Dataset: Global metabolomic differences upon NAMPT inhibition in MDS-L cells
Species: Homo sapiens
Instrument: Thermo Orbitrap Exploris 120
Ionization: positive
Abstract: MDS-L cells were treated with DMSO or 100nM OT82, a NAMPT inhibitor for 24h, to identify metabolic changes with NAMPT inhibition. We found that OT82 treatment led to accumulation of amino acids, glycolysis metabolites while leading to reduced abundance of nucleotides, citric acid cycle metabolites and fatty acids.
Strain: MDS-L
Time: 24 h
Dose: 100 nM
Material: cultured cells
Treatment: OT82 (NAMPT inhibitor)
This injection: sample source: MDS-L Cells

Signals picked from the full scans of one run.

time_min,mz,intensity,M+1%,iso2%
3.73,167.093,3.6e4,-,-
3.73,72.044,3.5e4,-,-
3.73,169.145,3.5e4,-,-
3.73,152.118,3.3e4,-,-
3.73,174.090,3.2e4,-,-
3.73,121.064,3.1e4,-,-
3.73,109.076,3.1e4,-,-
3.73,115.050,3.1e4,-,-
3.73,110.521,2.8e4,-,-
3.73,138.066,2.7e4,-,-
3.73,154.134,2.6e4,-,-
3.73,181.145,2.6e4,-,-
3.73,101.035,6.6e4,-,-
3.74,803.544,2.6e5,52,17
3.74,436.342,2.6e5,31,-
3.74,454.293,9.4e4,32,-
3.74,429.240,9.6e4,-,-
3.74,481.254,4.8e4,-,-
3.74,175.954,2.6e4,-,-
3.75,110.522,5.7e4,-,-
3.75,311.929,5.0e4,-,-
3.75,229.141,4.9e4,-,-
3.75,326.877,2.8e5,10,-
3.75,393.298,2.0e5,24,-
3.75,462.852,1.7e5,15,-
3.75,243.942,1.6e5,-,-
3.75,598.827,9.3e4,-,-
3.75,379.917,9.2e4,-,-
3.75,447.904,9.1e4,-,-
3.75,107.967,7.3e4,-,-
3.75,515.892,5.6e4,-,-
3.75,734.802,5.2e4,-,-
3.75,583.879,4.9e4,-,-
3.75,230.894,4.9e4,-,-
3.75,802.789,3.1e4,-,-
3.75,787.842,3.0e4,-,-
3.75,598.849,2.8e4,-,-
3.75,651.867,2.8e4,-,-
3.75,708.803,2.7e4,-,-
3.75,430.244,2.5e4,-,-
3.76,320.864,3.2e5,10,-
3.76,252.876,3.0e5,-,-
3.76,162.907,2.8e5,-,-
3.76,184.889,2.8e5,-,-
3.76,388.851,2.6e5,12,-
3.76,456.839,2.6e5,15,-
3.76,530.839,1.9e5,14,-
3.76,524.826,1.8e5,17,-
3.76,217.105,1.7e5,-,-
3.76,69.045,1.7e5,-,-
3.76,592.814,1.5e5,-,-
3.76,103.956,1.4e5,-,-
3.76,261.131,1.2e5,-,-
3.76,660.802,1.1e5,-,-
3.76,666.814,8.2e4,-,-
3.76,850.555,7.9e4,-,-
3.76,298.882,7.7e4,-,-
3.76,728.789,7.4e4,-,-
3.76,796.776,5.9e4,-,-
3.76,141.102,5.8e4,-,-
3.76,790.537,5.2e4,60,-
3.76,518.376,5.1e4,-,-
3.76,864.764,5.0e4,-,-
3.76,766.538,4.9e4,52,-
3.76,163.907,4.2e4,-,-
3.76,495.300,4.2e4,-,-
3.76,185.889,4.1e4,-,-
3.76,349.183,3.6e4,-,-
3.76,132.003,3.6e4,-,-
3.76,932.752,3.6e4,-,-
3.76,719.854,3.6e4,-,-
3.76,253.877,3.2e4,-,-
3.76,572.827,3.1e4,-,-
3.76,448.291,4.2e5,27,-
3.76,472.902,3.9e5,-,-
3.76,88.076,1.2e5,-,-
3.76,746.510,8.7e4,-,-
3.76,105.043,8.7e4,-,-
3.76,354.895,8.2e4,-,-
3.76,284.910,6.1e4,-,-
3.76,793.545,5.3e4,-,-
3.76,305.157,4.9e4,-,-
3.76,383.204,4.1e4,-,-
3.76,817.808,3.7e4,-,-
3.76,240.181,2.8e4,-,-
3.76,918.542,2.8e4,-,-
3.76,185.115,2.7e4,-,-
3.76,126.128,2.7e4,-,-
3.76,718.538,2.5e4,-,-
3.77,906.826,5.0e5,-,-
3.77,216.923,4.9e5,-,-
3.77,420.885,3.5e5,-,-
3.77,488.873,3.0e5,-,-
3.77,101.071,2.5e5,-,-
3.77,556.860,2.4e5,-,-
3.77,872.832,2.3e5,-,-
3.77,352.898,2.3e5,-,-
3.77,804.845,1.9e5,-,-
3.77,744.852,1.9e5,-,-
3.77,940.820,1.8e5,-,-
3.77,676.865,1.7e5,-,-
3.77,218.920,1.6e5,-,-
3.77,974.814,1.6e5,-,-
3.77,624.848,1.5e5,-,-
3.77,692.835,1.4e5,-,-
3.77,780.553,1.2e5,45,-
3.77,760.823,1.2e5,-,-
3.77,893.827,1.1e5,-,-
3.77,97.076,1.1e5,-,-
3.77,110.071,9.3e4,-,-
3.77,422.882,9.1e4,-,-
3.77,490.869,8.7e4,-,-
3.77,828.810,8.6e4,-,-
3.77,880.827,8.1e4,-,-
3.77,859.833,7.8e4,-,-
3.77,805.346,7.0e4,-,-
3.77,896.797,6.9e4,-,-
3.77,558.857,6.1e4,-,-
3.77,365.194,6.1e4,-,-
3.77,791.845,5.9e4,-,-
3.77,830.567,5.3e4,50,-
3.77,127.087,5.1e4,-,-
3.77,626.844,4.4e4,-,-
3.77,901.813,4.3e4,-,-
3.77,812.839,4.2e4,-,-
3.77,774.542,3.7e4,-,-
3.77,118.123,4.6e5,-,-
3.77,782.569,4.1e5,44,12
3.77,194.118,3.2e5,-,-
3.77,88.112,2.8e5,-,-
3.77,248.164,2.6e5,-,-
3.77,725.558,2.3e5,46,-
3.77,172.094,2.2e5,-,-
3.77,289.177,2.1e5,-,-
3.77,754.537,1.7e5,38,-
3.77,136.062,1.5e5,-,-
3.77,446.888,1.1e5,-,-
3.77,549.860,7.0e4,-,-
3.77,725.532,6.3e4,-,-
3.77,589.853,5.1e4,-,-
3.77,310.913,4.3e4,-,-
3.77,748.528,4.2e4,-,-
3.78,165.114,4.4e5,-,-
3.78,123.964,4.2e5,-,-
3.78,186.196,4.0e5,-,-
3.78,353.220,3.9e5,-,-
3.78,330.204,3.6e5,-,-
3.78,103.956,3.4e5,-,-
3.78,350.115,2.7e5,-,-
3.78,143.154,2.7e5,-,-
3.78,206.140,2.1e5,-,-
3.78,158.154,1.6e5,-,-
3.78,105.954,1.5e5,-,-
3.78,86.097,9.4e4,-,-
3.78,277.910,8.9e4,-,-
3.78,354.932,3.7e5,-,-
3.78,128.144,3.2e5,-,-
3.78,304.894,3.1e5,-,-
3.78,213.142,1.4e5,-,-
3.79,114.558,4.8e5,-,-
3.79,92.005,4.6e5,-,-
3.79,315.929,3.1e5,-,-
3.79,134.032,2.7e5,-,-
3.79,128.019,2.6e5,-,-
3.79,127.968,2.4e5,-,-
3.79,114.526,5.0e5,-,-
3.79,102.553,4.9e5,-,-
3.79,142.984,4.7e5,-,-
3.79,169.984,4.3e5,-,-
3.79,306.917,4.3e5,-,-
3.79,182.022,4.3e5,-,-
3.79,83.038,4.0e5,-,-
3.79,93.503,3.9e5,-,-
3.79,133.032,3.9e5,-,-
3.79,213.010,3.8e5,-,-
3.79,88.004,3.7e5,-,-
3.79,290.887,3.5e5,-,-
3.79,101.009,3.3e5,-,-
3.79,135.970,3.3e5,-,-
3.79,133.030,3.2e5,-,-
3.79,304.917,3.1e5,-,-
3.79,333.914,3.1e5,-,-
3.79,210.013,2.9e5,-,-
3.79,331.914,2.9e5,-,-
3.79,273.917,2.6e5,-,-
3.79,83.039,2.5e5,-,-
3.79,162.967,2.4e5,-,-
3.79,147.952,2.4e5,-,-
3.79,478.330,2.2e5,-,-
3.79,202.001,2.2e5,-,-
3.79,255.939,2.2e5,-,-
3.79,153.959,2.0e5,-,-
3.79,187.995,1.9e5,-,-
3.79,450.726,1.8e5,-,-
3.79,138.980,1.5e5,-,-
3.79,176.492,1.1e5,-,-
3.79,224.012,4.9e5,-,-
3.79,402.263,4.9e5,-,-
3.79,305.900,4.7e5,-,-
3.79,70.991,3.7e5,-,-
